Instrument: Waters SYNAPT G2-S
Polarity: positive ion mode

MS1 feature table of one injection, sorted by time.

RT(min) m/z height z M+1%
0.81 910.234 6.9e2 - -
0.81 1170.329 4.7e2 - -
0.81 258.274 3.9e2 - -
0.81 1022.290 5.6e2 - -
0.81 113.004 5.2e2 - -
0.81 279.131 4.2e2 - -
0.82 191.069 8.5e2 - -
0.83 1132.287 5.3e2 - -
0.83 252.034 4.7e2 - -
0.83 983.250 7.9e2 1 63
0.83 948.283 5.5e2 - -
0.83 1170.314 7.4e2 - -
0.83 1098.291 5.8e2 - -
0.83 237.058 3.9e2 - -
0.84 1098.303 8.6e2 - -
0.84 1097.284 3.7e2 - -
0.84 550.614 6.1e2 - -
0.84 263.100 6.1e2 - -
0.84 447.122 4.4e2 - -
0.84 876.247 5.9e2 - -
0.84 459.467 5.8e2 - -
0.84 103.019 5.6e2 - -
0.85 909.245 8.3e2 - -
0.85 237.020 6.4e2 - -
0.85 355.061 4.7e2 - -
0.86 1024.287 5.8e2 1 57
0.86 1169.305 4.9e2 - -
0.86 104.998 3.8e2 - -
0.87 1095.298 9.0e2 - -
0.87 1170.324 5.8e2 - -
0.87 835.230 8.9e2 - -
0.87 98.974 8.8e2 - -
0.87 1171.314 7.1e2 - -
0.87 951.263 4.7e2 1 31
0.88 240.264 5.5e2 - -
0.88 1172.318 6.3e2 - -
0.88 836.221 5.8e2 - -
0.88 1098.307 5.2e2 - -
0.88 801.229 4.9e2 - -
0.89 950.263 6.8e2 - -
0.89 800.227 5.8e2 - -
0.89 613.169 5.7e2 - -
0.89 459.462 4.5e2 - -
0.92 1054.284 8.0e2 - -
0.92 284.328 7.6e2 - -
0.92 1095.290 7.5e2 - -
0.92 152.115 3.8e2 - -
0.93 983.254 8.6e2 - -
0.93 1057.256 4.6e2 - -
0.93 163.039 3.8e2 - -
0.94 909.237 8.8e2 - -
0.94 751.216 4.8e2 - -
0.96 237.053 6.4e2 - -
0.96 1025.284 5.4e2 - -
0.96 1099.297 4.1e2 - -
0.96 762.215 3.8e2 - -
0.97 1058.271 5.9e2 1 53
0.97 875.255 5.8e2 1 75
0.97 237.060 4.6e2 - -
0.97 427.071 4.0e2 - -
0.97 1132.295 3.7e2 - -
0.98 984.260 4.8e2 - -
0.98 463.097 4.6e2 - -
0.98 910.227 3.8e2 - -
1.00 119.014 4.6e2 - -
1.00 1172.312 3.7e2 - -
1.01 762.202 5.8e2 - -
1.01 801.230 4.0e2 - -
1.01 539.151 3.9e2 - -
1.01 687.194 6.4e2 - -
1.01 612.176 7.0e2 - -
1.02 1095.309 4.4e2 - -
1.02 1130.306 3.9e2 - -
1.03 1021.288 7.1e2 - -
1.04 240.263 3.8e2 - -
1.04 1129.283 6.5e2 - -
1.04 799.231 5.5e2 1 75
1.05 835.222 7.8e2 - -
1.09 1128.305 6.3e2 - -
1.10 1056.287 3.9e2 - -
1.11 1097.300 5.8e2 - -
1.11 980.243 5.5e2 - -
1.11 1130.303 4.3e2 - -
1.14 873.237 8.0e2 - -
1.14 240.263 5.0e2 - -
1.14 951.270 3.7e2 - -
1.14 1131.276 3.7e2 - -
1.14 835.225 6.6e2 - -
1.15 305.295 5.9e2 - -
1.15 1129.286 6.1e2 - -
1.16 950.273 4.3e2 - -
1.19 908.252 6.6e2 - -
1.19 836.219 6.0e2 - -
1.19 687.179 7.6e2 - -
1.20 1055.286 5.8e2 - -
1.20 948.276 7.9e2 - -
1.20 459.462 3.8e2 - -
1.21 835.228 7.9e2 - -
1.23 799.228 8.1e2 - -
1.25 983.250 7.7e2 - -
1.25 950.271 5.3e2 - -
1.26 910.235 5.6e2 1 62
1.26 104.999 3.8e2 - -
1.27 1097.304 7.0e2 - -
1.27 836.227 4.2e2 - -
1.27 1171.315 5.2e2 - -
1.27 1169.326 4.9e2 - -
1.27 230.244 4.3e2 - -
1.27 1024.278 6.4e2 - -
1.27 876.251 5.8e2 - -
1.27 237.052 5.3e2 - -
1.31 908.248 7.9e2 - -
1.31 427.067 4.3e2 - -
1.31 875.258 5.3e2 - -
1.31 447.118 3.7e2 - -
1.32 141.035 6.5e2 - -
1.32 463.097 5.2e2 - -
1.32 1023.288 7.7e2 - -
1.32 538.152 6.9e2 - -
1.32 129.034 5.7e2 - -
1.32 877.235 3.9e2 - -
1.32 801.229 5.9e2 1 39
1.33 800.236 5.8e2 - -
1.33 362.363 3.6e2 - -
1.35 1097.286 5.7e2 1 59
1.35 284.328 4.2e2 - -
1.36 119.014 4.5e2 - -
1.36 710.190 4.0e2 - -
1.36 687.192 7.5e2 - -
1.36 688.186 5.4e2 - -
1.36 252.029 5.3e2 - -
1.36 263.101 6.2e2 - -
1.36 1095.310 5.5e2 - -
1.37 336.094 5.3e2 - -
1.37 237.055 6.8e2 - -
1.37 910.241 5.0e2 - -
1.38 361.086 4.3e2 - -
1.38 355.062 3.9e2 - -
1.38 281.044 4.1e2 - -
1.38 487.498 4.0e2 - -
1.39 984.252 5.4e2 - -
1.40 237.019 6.2e2 - -
1.40 1132.287 4.7e2 - -
1.43 1057.280 7.0e2 - -
1.43 1171.328 4.7e2 - -
1.44 799.231 8.3e2 - -
1.44 252.032 5.7e2 - -
1.44 984.248 5.5e2 - -
1.44 948.277 5.1e2 - -
1.44 113.003 4.5e2 - -
1.44 178.056 3.7e2 - -
1.48 1058.268 5.8e2 - -
1.48 910.239 4.4e2 - -
1.48 71.048 4.0e2 - -
1.48 1022.273 6.6e2 - -
1.48 538.144 4.0e2 - -
1.48 258.274 3.6e2 - -
1.50 1130.287 9.0e2 - -
1.50 253.027 6.7e2 - -
1.50 836.217 6.4e2 - -
1.50 447.121 4.7e2 - -
1.52 92.999 5.3e2 - -
1.53 1172.308 3.9e2 - -
1.53 835.206 4.1e2 - -
1.53 163.038 3.8e2 - -
1.53 801.221 6.3e2 - -
1.54 362.361 3.9e2 - -
1.54 1173.316 3.6e2 - -
1.54 1095.294 8.8e2 - -
1.54 1170.312 7.0e2 - -
1.54 252.030 5.8e2 - -
1.54 762.200 5.5e2 - -
1.54 346.171 6.4e2 - -
1.54 515.526 6.2e2 - -
1.55 1131.287 7.3e2 - -
1.55 1171.312 6.1e2 - -
1.55 950.256 6.0e2 - -
1.55 160.050 4.7e2 - -
1.55 427.071 4.9e2 - -
1.55 107.014 4.7e2 - -
1.55 308.985 4.3e2 - -
1.56 240.263 6.0e2 - -
1.56 876.245 5.9e2 - -
1.56 762.209 5.0e2 - -
1.57 463.098 4.1e2 - -
1.59 537.157 6.0e2 - -
1.60 801.234 5.8e2 1 35
1.61 1023.266 4.6e2 - -
1.61 240.264 4.7e2 - -
1.62 981.245 8.7e2 - -
1.62 1095.304 7.9e2 - -
1.62 1058.275 6.8e2 - -
1.62 688.180 5.4e2 1 52
1.62 984.244 5.1e2 - -
1.62 487.496 4.4e2 - -
1.62 614.165 3.8e2 - -
1.62 613.170 6.5e2 - -
1.62 761.195 6.2e2 - -
1.62 252.030 5.4e2 - -
1.62 1132.296 3.9e2 - -
1.62 113.003 4.7e2 - -
1.63 129.035 4.3e2 - -
1.63 984.253 6.2e2 1 42
1.63 951.261 5.2e2 - -
1.65 284.326 9.1e2 - -
1.65 949.252 9.0e2 - -
1.65 1128.298 8.2e2 - -
1.66 910.234 6.5e2 - -
1.66 119.014 5.4e2 - -
1.67 800.228 7.4e2 - -
1.67 1169.315 6.4e2 - -
1.67 463.095 5.8e2 - -
1.67 112.894 4.5e2 - -
1.71 129.033 4.9e2 - -
1.71 1172.311 5.4e2 - -
1.71 1095.283 5.0e2 - -
1.71 1132.282 3.6e2 - -
1.71 876.254 3.6e2 - -
1.72 252.029 5.3e2 - -
1.73 1057.263 7.8e2 - -
1.73 336.096 4.5e2 - -
1.77 1024.283 7.2e2 - -
1.77 688.176 4.0e2 - -
1.78 252.030 7.4e2 - -
1.78 1098.295 7.1e2 - -
1.78 230.100 6.3e2 - -
1.78 252.033 5.9e2 - -
1.78 983.270 4.2e2 - -
1.78 1095.300 8.4e2 - -
1.79 950.260 7.7e2 - -
1.79 550.612 6.1e2 - -
1.79 515.527 5.6e2 - -
1.79 1099.293 4.2e2 - -
1.80 487.499 5.4e2 - -
1.80 1025.279 4.6e2 - -
1.80 985.257 4.2e2 - -
1.80 1171.300 6.1e2 - -
1.80 230.243 4.3e2 - -
1.80 279.132 3.6e2 - -
1.80 240.263 7.5e2 - -
1.80 762.200 6.4e2 - -
1.80 982.237 6.1e2 - -
1.82 253.027 7.9e2 - -
1.82 237.054 7.8e2 - -
1.82 836.218 6.0e2 - -
1.82 1169.319 5.6e2 - -
1.83 141.034 7.6e2 - -
1.83 835.228 6.3e2 - -
1.84 1129.298 9.1e2 1 100
1.85 1169.311 7.0e2 - -
1.85 762.205 5.6e2 - -
1.85 237.052 4.6e2 - -
1.85 81.068 3.8e2 - -
1.85 133.028 3.8e2 - -
1.86 983.266 5.2e2 - -
1.86 463.092 3.9e2 - -
1.87 427.068 5.2e2 - -
1.87 281.044 5.0e2 - -
1.87 349.104 4.4e2 - -
1.87 1170.314 8.0e2 - -
1.87 950.272 6.2e2 - -
1.87 876.245 5.9e2 - -
1.87 1058.274 5.0e2 - -
1.87 263.101 4.9e2 - -
1.88 909.228 7.2e2 - -
1.88 613.169 6.9e2 - -
1.88 1058.261 5.2e2 - -
1.88 751.214 3.7e2 1 53
1.89 279.132 3.9e2 - -
1.89 950.252 6.3e2 - -
1.89 1173.308 3.9e2 - -
1.90 459.465 8.9e2 - -
1.90 152.115 4.1e2 - -
1.90 710.187 3.7e2 - -
1.90 252.031 7.6e2 - -
1.90 263.100 5.6e2 - -
1.90 112.894 3.7e2 - -
1.91 1171.314 8.2e2 1 65
1.91 1097.282 3.7e2 - -
1.96 836.221 3.7e2 1 71
1.96 799.228 8.8e2 - -
1.96 538.151 8.3e2 - -
1.96 237.053 6.8e2 - -
1.97 1096.304 8.5e2 - -
1.97 1170.316 6.4e2 - -
1.97 71.048 4.5e2 - -
1.97 613.163 4.0e2 - -
1.98 801.232 5.8e2 - -
2.00 762.200 6.6e2 1 35
2.00 217.046 4.1e2 - -
2.00 361.090 3.8e2 - -
2.02 161.041 6.8e2 - -
2.02 487.495 5.7e2 - -
2.02 1023.293 3.9e2 - -
2.02 308.983 5.4e2 - -
2.02 836.213 5.2e2 - -
2.03 613.176 4.4e2 - -
2.03 258.273 3.9e2 - -
2.03 877.249 3.7e2 - -
2.03 1058.279 3.7e2 - -
2.03 910.239 4.8e2 - -
2.03 550.620 4.8e2 - -
2.04 1129.291 9.0e2 1 90
2.04 112.894 3.7e2 - -
2.04 376.251 5.4e2 1 40
2.04 449.339 3.8e2 - -
2.04 801.224 5.6e2 - -
2.04 836.226 4.2e2 - -
2.05 1170.320 6.6e2 - -
2.05 1128.287 7.3e2 - -
2.06 1170.304 4.4e2 - -
2.07 1131.291 6.0e2 - -
2.07 237.020 5.5e2 - -
2.07 1058.266 3.8e2 - -
2.07 252.030 6.4e2 - -
2.07 129.034 6.3e2 - -
2.07 336.093 6.1e2 - -
2.10 324.957 4.0e2 - -
2.11 463.095 5.4e2 - -
2.11 242.279 5.4e2 - -
2.11 1128.303 5.4e2 - -
2.11 801.230 6.4e2 - -
2.11 875.254 4.8e2 - -
2.11 537.154 8.1e2 - -
2.11 119.083 7.2e2 - -
2.12 1130.293 7.9e2 - -
2.12 516.284 6.0e2 1 35
2.12 688.184 6.0e2 - -
2.12 474.257 5.5e2 - -
2.13 1022.292 5.7e2 - -
2.13 1096.309 5.2e2 - -
2.13 59.060 4.9e2 - -
2.13 550.620 4.0e2 - -
2.14 1098.287 3.8e2 - -
2.18 113.004 6.2e2 - -
2.18 1097.308 4.9e2 - -
2.19 1021.292 5.3e2 - -
2.19 1172.322 3.7e2 - -
2.20 1129.299 5.5e2 - -
2.20 217.047 4.2e2 - -
2.20 762.203 7.1e2 1 29
2.20 427.071 4.8e2 - -
2.20 152.116 3.7e2 - -
2.21 836.227 4.8e2 - -
2.21 909.226 4.0e2 - -
2.21 141.034 7.4e2 - -
2.21 1170.326 4.3e2 - -
2.21 130.063 9.0e2 - -
2.22 1023.269 4.1e2 - -
2.22 1095.289 5.2e2 - -
2.24 950.264 6.1e2 - -
2.26 876.247 6.1e2 - -
2.26 447.122 3.7e2 - -
2.27 253.028 6.0e2 - -
2.27 1024.280 5.8e2 - -
2.27 236.991 4.3e2 - -
2.27 336.093 6.4e2 - -
2.27 613.165 5.9e2 - -
2.27 1097.292 5.2e2 - -
2.27 387.282 4.6e2 - -
2.27 133.029 4.3e2 - -
2.27 710.192 3.9e2 - -
2.28 252.032 5.0e2 - -
2.28 1097.303 4.7e2 - -
2.28 103.020 4.6e2 - -
2.28 71.048 3.8e2 - -
2.28 1056.274 7.0e2 - -
2.28 369.271 5.0e2 - -
2.28 1023.291 4.9e2 - -
2.28 802.226 4.3e2 - -
2.29 550.614 5.9e2 - -
2.29 252.029 5.1e2 - -
2.29 427.075 4.1e2 - -
2.30 486.493 8.3e2 - -
2.30 447.126 3.8e2 - -
2.30 265.045 6.8e2 - -
2.30 984.255 3.7e2 - -
2.31 337.092 3.7e2 - -
2.33 1095.308 4.7e2 - -
2.33 237.061 3.8e2 - -
2.33 877.250 3.6e2 - -
2.33 801.232 5.5e2 - -
2.33 980.273 4.5e2 - -
2.33 800.224 5.2e2 - -
2.33 88.074 3.8e2 - -
2.34 836.217 4.9e2 1 63
2.34 515.528 6.8e2 - -
2.34 253.027 4.9e2 - -
2.35 538.153 5.9e2 - -
2.36 98.974 5.2e2 - -
2.36 308.985 3.7e2 - -
2.37 171.146 4.7e2 - -
2.37 1023.281 8.3e2 - -
2.37 950.266 5.8e2 - -
2.37 909.238 8.6e2 - -
2.40 237.054 7.3e2 - -
2.40 258.274 7.0e2 - -
2.40 983.256 6.2e2 - -
2.40 1054.275 5.5e2 - -
2.40 688.190 4.2e2 - -
